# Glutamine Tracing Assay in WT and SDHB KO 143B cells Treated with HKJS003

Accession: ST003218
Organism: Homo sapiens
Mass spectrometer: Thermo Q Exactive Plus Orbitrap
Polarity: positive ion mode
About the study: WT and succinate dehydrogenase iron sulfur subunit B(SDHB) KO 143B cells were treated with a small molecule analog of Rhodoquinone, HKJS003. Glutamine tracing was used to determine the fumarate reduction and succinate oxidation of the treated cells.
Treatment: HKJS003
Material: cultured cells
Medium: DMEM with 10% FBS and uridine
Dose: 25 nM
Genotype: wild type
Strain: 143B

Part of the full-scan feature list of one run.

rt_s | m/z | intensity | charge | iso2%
312 | 266.054 | 7.1e4 | - | -
312 | 130.164 | 6.2e4 | - | -
312 | 118.090 | 5.1e4 | - | -
312 | 234.185 | 4.5e4 | - | -
312 | 161.022 | 4.1e4 | - | -
312 | 167.118 | 3.6e4 | - | -
312 | 78.956 | 3.0e4 | - | -
312 | 319.284 | 2.9e4 | - | -
312 | 272.186 | 2.8e4 | - | -
312 | 130.168 | 2.6e4 | - | -
314 | 251.077 | 1.1e5 | - | -
314 | 202.144 | 3.6e4 | - | -
314 | 398.174 | 3.4e4 | - | -
314 | 393.297 | 2.7e4 | - | -
315 | 94.066 | 2.6e5 | - | -
315 | 105.045 | 9.8e4 | - | -
315 | 192.090 | 8.4e4 | - | -
315 | 229.095 | 6.3e4 | - | -
315 | 203.103 | 5.7e4 | - | -
315 | 253.056 | 5.4e4 | - | -
315 | 168.138 | 4.5e4 | - | -
315 | 124.112 | 3.6e4 | - | -
315 | 154.134 | 3.1e4 | - | -
315 | 153.077 | 2.9e4 | - | -
317 | 210.114 | 3.1e5 | - | -
317 | 216.058 | 7.4e4 | - | -
317 | 120.045 | 5.2e4 | - | -
317 | 235.090 | 4.5e4 | - | -
317 | 165.102 | 4.5e4 | - | -
317 | 141.051 | 4.2e4 | - | -
317 | 186.076 | 4.0e4 | - | -
317 | 155.107 | 3.6e4 | - | -
317 | 551.633 | 3.2e4 | - | -
318 | 329.142 | 7.3e4 | - | -
318 | 223.169 | 5.5e4 | - | -
318 | 154.123 | 5.1e4 | - | -
318 | 162.019 | 4.4e4 | - | -
318 | 149.082 | 4.1e4 | - | -
318 | 147.169 | 3.7e4 | - | -
318 | 258.109 | 3.6e4 | - | -
